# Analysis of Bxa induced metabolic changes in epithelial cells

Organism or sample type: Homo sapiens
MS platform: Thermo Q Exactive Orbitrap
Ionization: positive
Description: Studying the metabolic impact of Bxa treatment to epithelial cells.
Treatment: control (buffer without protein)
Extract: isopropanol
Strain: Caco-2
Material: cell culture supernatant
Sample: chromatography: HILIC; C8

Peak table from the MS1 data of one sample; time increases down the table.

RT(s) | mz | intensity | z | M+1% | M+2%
86 | 668.634 | 2.7e4 | 1 | 43 | -
86 | 367.336 | 2.2e4 | 1 | 34 | -
86 | 687.572 | 1.8e4 | - | - | -
87 | 475.298 | 2.7e4 | 1 | 26 | -
87 | 520.355 | 2.2e4 | 1 | 29 | -
87 | 758.222 | 8.9e4 | 1 | 66 | 50
87 | 492.324 | 4.0e4 | 1 | 43 | -
87 | 742.620 | 2.0e4 | 1 | 46 | -
87 | 728.604 | 2.1e4 | 1 | 52 | -
88 | 510.437 | 1.7e4 | 1 | 38 | -
88 | 647.459 | 1.0e5 | 1 | 42 | 9
88 | 686.557 | 2.5e4 | 1 | 27 | -
88 | 714.588 | 2.5e4 | 1 | 60 | -
88 | 700.573 | 2.3e4 | 1 | 50 | -
88 | 722.609 | 2.1e4 | 1 | 56 | -
88 | 75.609 | 7.0e4 | - | - | -
88 | 75.720 | 3.2e4 | - | - | -
89 | 73.717 | 7.1e4 | - | - | -
89 | 511.473 | 5.9e4 | 1 | 34 | -
89 | 528.499 | 5.7e4 | 1 | 34 | -
89 | 73.718 | 4.9e4 | - | - | -
89 | 497.457 | 3.9e4 | 1 | 31 | -
89 | 72.703 | 3.6e4 | - | - | -
89 | 73.828 | 3.3e4 | - | - | -
89 | 685.436 | 3.1e4 | 1 | 46 | -
89 | 73.829 | 2.3e4 | - | - | -
89 | 736.543 | 2.3e4 | 1 | 49 | -
89 | 75.721 | 2.1e4 | - | - | -
89 | 706.496 | 2.1e4 | 1 | 51 | -
89 | 75.609 | 6.5e4 | - | - | -
89 | 247.169 | 4.9e4 | 1 | 16 | -
89 | 514.483 | 3.4e4 | 1 | 30 | -
90 | 628.195 | 2.3e4 | 1 | 40 | 28
90 | 468.390 | 7.1e4 | 1 | 26 | -
90 | 623.386 | 3.9e4 | 1 | 48 | 14
91 | 640.315 | 2.1e4 | - | - | -
91 | 72.703 | 1.8e5 | - | - | -
91 | 70.812 | 3.5e4 | - | - | -
91 | 680.348 | 3.4e4 | 1 | 39 | -
91 | 72.704 | 1.4e5 | - | - | -
91 | 72.815 | 6.2e4 | - | - | -
91 | 70.812 | 2.4e4 | - | - | -
92 | 149.023 | 6.0e4 | - | - | -
92 | 72.815 | 4.7e4 | - | - | -
92 | 409.184 | 1.9e4 | - | - | -
92 | 393.207 | 3.5e4 | 1 | 27 | -
92 | 688.500 | 2.4e4 | 1 | 32 | -
92 | 413.267 | 2.2e4 | 1 | 38 | -
92 | 377.229 | 6.4e4 | 1 | 19 | -
92 | 429.373 | 3.3e4 | 1 | 36 | -
92 | 652.187 | 2.2e4 | 1 | 39 | -
93 | 473.318 | 2.6e4 | 1 | 36 | -
93 | 659.288 | 1.1e5 | 1 | 40 | -
93 | 420.332 | 6.6e4 | 1 | 22 | -
93 | 431.095 | 3.0e4 | 1 | 25 | -
93 | 204.087 | 2.8e4 | - | - | -
93 | 537.192 | 2.5e4 | - | - | -
93 | 632.438 | 2.0e4 | - | - | -
93 | 515.135 | 1.7e5 | 1 | 37 | 8
93 | 532.162 | 8.9e4 | 1 | 38 | 10
93 | 674.463 | 1.9e4 | 1 | 43 | -
94 | 788.288 | 9.7e4 | 1 | 47 | 11
94 | 353.121 | 2.9e4 | - | - | -
94 | 172.115 | 5.8e4 | - | - | -
94 | 462.210 | 4.7e4 | 1 | 31 | -
94 | 584.253 | 4.4e4 | 1 | 30 | -
94 | 127.112 | 2.8e4 | - | - | -
94 | 618.422 | 2.1e4 | - | - | -
94 | 389.269 | 1.4e5 | 1 | 26 | -
94 | 604.406 | 2.9e4 | 1 | 33 | -
94 | 422.290 | 2.2e4 | 1 | 26 | -
95 | 668.256 | 1.8e5 | 1 | 34 | 8
95 | 489.211 | 1.3e5 | 1 | 26 | -
95 | 512.286 | 1.1e5 | 1 | 30 | -
95 | 337.144 | 6.2e4 | 1 | 17 | 14
95 | 467.228 | 5.3e4 | 1 | 32 | -
95 | 534.270 | 3.9e4 | 1 | 32 | -
95 | 740.277 | 2.9e4 | 1 | 40 | -
95 | 345.257 | 2.0e4 | - | - | -
95 | 251.047 | 1.8e4 | - | - | -
95 | 395.207 | 6.9e4 | 1 | 23 | -
95 | 511.194 | 4.8e4 | 1 | 30 | -
95 | 556.255 | 4.6e4 | 1 | 38 | -
95 | 542.207 | 3.6e4 | 1 | 29 | -
95 | 546.234 | 3.5e4 | 1 | 28 | -
95 | 289.237 | 2.4e4 | - | - | -
95 | 553.390 | 2.1e4 | 1 | 48 | -
95 | 590.391 | 2.0e4 | - | - | -
95 | 531.408 | 1.7e5 | 1 | 31 | 5
95 | 343.154 | 5.8e4 | 1 | 24 | -
95 | 596.234 | 4.0e4 | 1 | 31 | -
95 | 405.264 | 2.1e4 | - | - | -
95 | 311.295 | 1.9e4 | - | - | -
96 | 321.167 | 1.2e5 | 1 | 15 | 9
96 | 163.075 | 9.8e4 | 1 | 9 | -
96 | 167.034 | 4.6e4 | - | - | -
96 | 429.262 | 4.0e4 | 1 | 27 | -
96 | 445.259 | 3.5e4 | 1 | 34 | -
96 | 353.139 | 2.9e4 | - | - | -
96 | 576.302 | 2.1e4 | - | - | -
96 | 339.290 | 2.1e4 | - | - | -
96 | 528.223 | 4.5e4 | 1 | 35 | -
96 | 583.216 | 4.4e4 | 1 | 28 | -
96 | 452.337 | 4.2e4 | 1 | 28 | -
96 | 504.281 | 1.4e5 | 1 | 25 | -
96 | 518.260 | 8.2e4 | 1 | 25 | -
96 | 424.306 | 4.8e4 | - | - | -
96 | 562.323 | 4.0e4 | 1 | 31 | -
96 | 474.234 | 3.0e4 | - | - | -
96 | 606.292 | 2.1e4 | - | - | -
97 | 402.213 | 8.5e4 | 1 | 20 | -
97 | 514.192 | 3.4e4 | - | - | -
97 | 425.145 | 2.8e4 | - | - | -
97 | 650.281 | 2.3e4 | - | - | -
97 | 281.102 | 2.2e4 | - | - | -
97 | 576.375 | 1.9e4 | - | - | -
97 | 359.164 | 1.9e4 | - | - | -
97 | 734.277 | 1.3e5 | 1 | 36 | 9
97 | 428.998 | 4.2e4 | - | - | -
97 | 269.248 | 3.7e4 | - | - | -
97 | 297.243 | 3.5e4 | - | - | -
97 | 149.060 | 2.9e4 | - | - | -
97 | 405.159 | 1.8e4 | - | - | -
97 | 502.265 | 1.7e5 | 1 | 29 | -
97 | 531.130 | 5.5e4 | 1 | 34 | -
97 | 295.227 | 3.4e4 | - | - | -
97 | 600.245 | 2.5e4 | - | - | -
97 | 548.157 | 2.1e4 | - | - | -
97 | 355.285 | 1.9e4 | - | - | -
98 | 686.266 | 5.2e4 | 1 | 45 | -
98 | 270.279 | 4.3e4 | - | - | -
98 | 386.210 | 4.1e4 | - | - | -
98 | 597.218 | 3.4e4 | 1 | 31 | -
98 | 485.239 | 2.1e4 | - | - | -
98 | 338.212 | 5.6e4 | 1 | 33 | -
98 | 458.275 | 4.6e4 | - | - | -
98 | 377.196 | 3.4e4 | - | - | -
98 | 116.053 | 3.0e4 | - | - | -
98 | 562.286 | 3.0e4 | - | - | -
98 | 492.223 | 3.0e4 | - | - | -
98 | 542.224 | 2.7e4 | - | - | -
98 | 351.180 | 4.0e4 | - | - | -
98 | 404.154 | 3.0e4 | - | - | -
98 | 330.264 | 2.5e4 | - | - | -
98 | 281.081 | 1.9e4 | - | - | -
99 | 452.228 | 1.1e5 | 1 | 22 | -
99 | 435.201 | 9.1e4 | 1 | 22 | -
99 | 620.365 | 5.1e4 | 1 | 33 | -
99 | 507.200 | 2.6e4 | - | - | -
99 | 336.196 | 6.3e4 | 1 | 31 | -
99 | 324.196 | 6.0e4 | - | - | -
99 | 313.238 | 4.3e4 | - | - | -
99 | 553.187 | 3.5e4 | 1 | 36 | -
99 | 289.195 | 2.5e4 | - | - | -
99 | 322.180 | 1.0e5 | 1 | 28 | -
99 | 354.207 | 1.0e5 | 1 | 28 | -
99 | 478.205 | 8.6e4 | 1 | 29 | -
99 | 408.223 | 4.0e4 | - | - | -
99 | 311.185 | 2.6e4 | - | - | -
99 | 338.111 | 2.1e4 | - | - | -
99 | 494.297 | 2.0e4 | - | - | -
99 | 311.222 | 1.9e4 | - | - | -
99 | 265.216 | 1.7e4 | - | - | -
100 | 203.091 | 1.5e5 | 1 | 9 | -
100 | 157.050 | 9.8e4 | - | - | -
100 | 293.092 | 8.2e4 | 1 | 18 | -
100 | 294.155 | 5.4e4 | - | - | -
100 | 219.195 | 3.8e4 | - | - | -
100 | 162.055 | 3.7e4 | - | - | -
100 | 625.320 | 3.4e4 | - | - | -
100 | 606.349 | 2.7e4 | - | - | -
100 | 544.218 | 2.4e4 | - | - | -
100 | 507.222 | 2.4e4 | - | - | -
100 | 227.201 | 2.0e4 | - | - | -
100 | 527.194 | 1.8e4 | - | - | -
100 | 611.304 | 1.7e4 | - | - | -
100 | 472.266 | 9.5e4 | 1 | 20 | -
100 | 455.239 | 8.9e4 | 1 | 29 | -
100 | 322.186 | 7.6e4 | - | - | -
100 | 378.213 | 5.2e4 | - | - | -
100 | 255.196 | 4.5e4 | - | - | -
100 | 648.629 | 4.5e4 | 1 | 41 | -
100 | 550.270 | 4.4e4 | 1 | 32 | -
100 | 680.267 | 3.4e4 | - | - | -
100 | 466.265 | 3.2e4 | - | - | -
100 | 529.205 | 2.6e4 | - | - | -
100 | 478.265 | 2.4e4 | - | - | -
100 | 339.192 | 2.3e4 | - | - | -
100 | 296.165 | 2.2e4 | - | - | -
100 | 340.191 | 1.9e4 | - | - | -
100 | 466.176 | 1.9e4 | - | - | -
100 | 446.275 | 1.8e4 | - | - | -
100 | 592.333 | 1.7e4 | - | - | -
101 | 460.182 | 4.8e4 | - | - | -
101 | 302.196 | 4.4e4 | - | - | -
101 | 454.265 | 3.4e4 | - | - | -
101 | 650.645 | 2.9e4 | 1 | 63 | -
101 | 285.206 | 2.6e4 | - | - | -
101 | 285.170 | 2.4e4 | - | - | -
101 | 418.280 | 1.7e4 | - | - | -
101 | 578.318 | 1.2e5 | 1 | 28 | -
101 | 393.116 | 6.6e4 | 1 | 21 | -
101 | 371.134 | 5.6e4 | - | - | -
101 | 299.111 | 3.8e4 | - | - | -
101 | 253.180 | 3.8e4 | - | - | -
101 | 622.614 | 3.3e4 | 1 | 45 | -
101 | 477.221 | 2.4e4 | - | - | -
101 | 272.201 | 2.2e4 | - | - | -
101 | 262.074 | 1.8e4 | - | - | -
101 | 227.091 | 1.8e4 | - | - | -
101 | 147.080 | 3.9e4 | - | - | -
101 | 353.123 | 3.7e4 | - | - | -
101 | 416.192 | 2.8e4 | - | - | -
101 | 283.191 | 2.6e4 | - | - | -
101 | 597.272 | 2.4e4 | - | - | -
101 | 339.179 | 2.4e4 | - | - | -
101 | 506.297 | 2.0e4 | - | - | -
101 | 474.270 | 2.0e4 | - | - | -
101 | 450.234 | 1.9e4 | - | - | -
101 | 362.254 | 1.7e4 | - | - | -
102 | 334.186 | 9.6e4 | 1 | 17 | -
102 | 211.109 | 5.6e4 | - | - | -
102 | 98.984 | 4.0e4 | - | - | -
102 | 288.181 | 3.9e4 | - | - | -
102 | 434.239 | 3.8e4 | - | - | -
102 | 271.191 | 3.7e4 | - | - | -
102 | 369.183 | 3.5e4 | - | - | -
102 | 304.212 | 2.3e4 | - | - | -
102 | 243.159 | 2.1e4 | - | - | -
102 | 288.217 | 1.9e4 | - | - | -
102 | 155.047 | 1.8e4 | - | - | -
102 | 125.096 | 1.7e4 | - | - | -
102 | 265.104 | 9.2e4 | - | - | -
102 | 380.228 | 6.6e4 | - | - | -
102 | 448.255 | 4.5e4 | - | - | -
102 | 390.213 | 4.5e4 | - | - | -
102 | 306.191 | 3.8e4 | - | - | -
102 | 325.274 | 2.3e4 | - | - | -
102 | 434.275 | 2.1e4 | - | - | -
102 | 295.191 | 2.0e4 | - | - | -
102 | 334.223 | 2.0e4 | - | - | -
102 | 223.169 | 1.9e4 | - | - | -
102 | 358.223 | 1.9e4 | - | - | -
102 | 543.208 | 1.8e4 | - | - | -
102 | 344.243 | 1.8e4 | - | - | -
102 | 560.234 | 5.8e4 | 1 | 36 | -
102 | 622.344 | 4.4e4 | 1 | 34 | -
102 | 418.244 | 4.3e4 | - | - | -
102 | 396.223 | 4.1e4 | - | - | -
102 | 360.202 | 3.5e4 | - | - | -
102 | 156.138 | 3.3e4 | - | - | -
102 | 488.271 | 2.9e4 | - | - | -
102 | 241.143 | 2.8e4 | - | - | -
102 | 476.286 | 2.4e4 | - | - | -
102 | 470.260 | 2.3e4 | - | - | -
102 | 431.228 | 2.3e4 | - | - | -
102 | 462.270 | 1.9e4 | - | - | -
102 | 478.302 | 1.8e4 | - | - | -
102 | 330.228 | 1.8e4 | - | - | -
103 | 257.057 | 7.8e4 | - | - | -
103 | 274.084 | 7.3e4 | - | - | -
103 | 362.218 | 6.8e4 | - | - | -
103 | 97.065 | 6.5e4 | - | - | -
103 | 113.060 | 5.8e4 | - | - | -
103 | 432.192 | 5.0e4 | - | - | -
103 | 346.223 | 4.1e4 | - | - | -
103 | 157.086 | 3.9e4 | - | - | -
103 | 258.170 | 3.5e4 | - | - | -
103 | 432.260 | 3.2e4 | - | - | -
103 | 195.138 | 3.1e4 | - | - | -
103 | 565.190 | 2.9e4 | - | - | -
103 | 426.133 | 2.7e4 | - | - | -
103 | 269.175 | 2.4e4 | - | - | -
103 | 302.160 | 2.4e4 | - | - | -
103 | 316.212 | 2.4e4 | - | - | -
103 | 402.249 | 2.3e4 | - | - | -
103 | 408.260 | 2.2e4 | - | - | -
103 | 508.276 | 2.1e4 | - | - | -
103 | 423.274 | 2.0e4 | - | - | -
103 | 357.191 | 2.0e4 | - | - | -
103 | 350.181 | 2.0e4 | - | - | -
103 | 350.218 | 2.0e4 | - | - | -
103 | 327.217 | 1.8e4 | - | - | -
103 | 454.174 | 1.7e4 | - | - | -
103 | 318.191 | 1.6e5 | 1 | 17 | -
103 | 279.077 | 5.6e4 | - | - | -
103 | 420.260 | 4.3e4 | - | - | -
103 | 111.080 | 4.2e4 | - | - | -
103 | 374.218 | 4.1e4 | - | - | -
103 | 315.134 | 4.1e4 | - | - | -
103 | 376.197 | 3.5e4 | - | - | -
103 | 360.238 | 3.2e4 | - | - | -
103 | 404.228 | 3.2e4 | - | - | -
103 | 299.185 | 2.9e4 | - | - | -
103 | 239.164 | 2.9e4 | - | - | -
103 | 213.149 | 2.9e4 | - | - | -
103 | 301.165 | 2.8e4 | - | - | -
103 | 422.239 | 2.8e4 | - | - | -
103 | 332.207 | 2.7e4 | - | - | -
103 | 419.189 | 2.7e4 | - | - | -
103 | 325.201 | 2.5e4 | - | - | -
103 | 390.249 | 2.4e4 | - | - | -
103 | 99.080 | 2.1e4 | - | - | -
103 | 416.265 | 2.0e4 | - | - | -
103 | 492.281 | 2.0e4 | - | - | -
103 | 362.181 | 1.9e4 | - | - | -
103 | 218.048 | 1.9e4 | - | - | -
103 | 344.207 | 1.9e4 | - | - | -
103 | 348.166 | 1.8e4 | - | - | -
103 | 641.261 | 7.0e4 | 1 | 45 | -
103 | 414.234 | 5.7e4 | - | - | -
103 | 332.171 | 4.8e4 | - | - | -
103 | 276.144 | 3.4e4 | - | - | -
103 | 320.171 | 3.4e4 | - | - | -
103 | 316.176 | 2.8e4 | - | - | -
103 | 237.149 | 2.6e4 | - | - | -
103 | 127.075 | 2.5e4 | - | - | -
103 | 452.249 | 2.4e4 | - | - | -
103 | 394.208 | 2.3e4 | - | - | -
103 | 290.196 | 2.3e4 | - | - | -
103 | 269.211 | 2.3e4 | - | - | -
103 | 185.117 | 1.9e4 | - | - | -
103 | 313.165 | 1.8e4 | - | - | -
103 | 414.285 | 1.8e4 | - | - | -
103 | 327.180 | 1.8e4 | - | - | -
104 | 538.520 | 6.9e4 | 1 | 34 | -
104 | 340.197 | 6.6e4 | - | - | -
104 | 115.075 | 5.5e4 | - | - | -
104 | 99.044 | 5.5e4 | - | - | -
104 | 304.176 | 4.4e4 | - | - | -
104 | 255.159 | 3.9e4 | - | - | -
104 | 426.234 | 3.2e4 | - | - | -
104 | 171.102 | 3.2e4 | - | - | -
104 | 438.270 | 3.1e4 | - | - | -
104 | 277.101 | 3.1e4 | - | - | -
104 | 137.096 | 2.9e4 | - | - | -
104 | 262.165 | 2.9e4 | - | - | -
104 | 420.223 | 2.8e4 | - | - | -
104 | 309.205 | 2.4e4 | - | - | -
104 | 267.123 | 2.2e4 | - | - | -
104 | 368.228 | 1.7e4 | - | - | -
104 | 299.149 | 1.7e4 | - | - | -
104 | 109.065 | 1.7e4 | - | - | -
104 | 345.152 | 5.5e4 | - | - | -
104 | 181.122 | 3.0e4 | - | - | -
104 | 404.265 | 2.7e4 | - | - | -
104 | 455.226 | 2.6e4 | - | - | -
104 | 330.191 | 2.5e4 | - | - | -
104 | 520.509 | 2.5e4 | - | - | -
104 | 244.154 | 2.3e4 | - | - | -
104 | 229.143 | 2.1e4 | - | - | -
104 | 490.208 | 1.9e4 | - | - | -
104 | 281.175 | 1.9e4 | - | - | -
104 | 300.181 | 1.8e4 | - | - | -
104 | 409.180 | 1.3e5 | 1 | 18 | -
104 | 359.207 | 9.0e4 | 1 | 18 | -
104 | 366.373 | 7.9e4 | 1 | 24 | -
104 | 341.196 | 6.8e4 | 1 | 19 | -
104 | 352.197 | 6.5e4 | - | - | -
104 | 331.175 | 3.5e4 | - | - | -
104 | 364.197 | 2.8e4 | - | - | -
104 | 406.208 | 2.5e4 | - | - | -
104 | 346.186 | 2.5e4 | - | - | -
104 | 444.309 | 2.4e4 | - | - | -
104 | 477.231 | 2.1e4 | - | - | -
104 | 239.128 | 2.1e4 | - | - | -
104 | 441.210 | 2.0e4 | - | - | -
104 | 394.244 | 2.0e4 | - | - | -
104 | 431.189 | 1.9e4 | - | - | -
104 | 443.226 | 1.8e4 | - | - | -
105 | 274.165 | 1.1e5 | 1 | 12 | -
105 | 464.250 | 5.6e4 | 1 | 20 | -
105 | 381.189 | 4.2e4 | - | - | -
105 | 272.149 | 4.1e4 | - | - | -
105 | 421.233 | 3.1e4 | - | - | -
105 | 522.291 | 2.7e4 | - | - | -
105 | 397.184 | 2.7e4 | - | - | -
105 | 257.139 | 2.4e4 | - | - | -
105 | 339.142 | 2.0e4 | - | - | -
105 | 353.158 | 1.7e4 | - | - | -
105 | 395.233 | 7.2e4 | 1 | 29 | -
105 | 232.133 | 5.9e4 | - | - | -
105 | 340.358 | 5.5e4 | 1 | 25 | -
105 | 364.233 | 4.4e4 | - | - | -
105 | 357.153 | 3.2e4 | - | - | -
105 | 272.222 | 3.0e4 | - | - | -
105 | 381.218 | 1.3e5 | 1 | 25 | -
105 | 218.118 | 9.0e4 | - | - | -
105 | 256.227 | 3.2e4 | - | - | -
105 | 321.315 | 2.7e4 | - | - | -
105 | 403.200 | 2.0e4 | - | - | -
105 | 255.123 | 1.8e4 | - | - | -
106 | 375.202 | 7.2e4 | - | - | -
106 | 415.212 | 2.5e4 | - | - | -
106 | 109.101 | 2.3e4 | - | - | -
106 | 283.115 | 1.8e4 | - | - | -
106 | 392.228 | 1.6e5 | 1 | 18 | -
106 | 163.148 | 7.4e4 | - | - | -
106 | 254.212 | 5.8e4 | - | - | -
106 | 376.233 | 5.2e4 | 1 | 18 | -
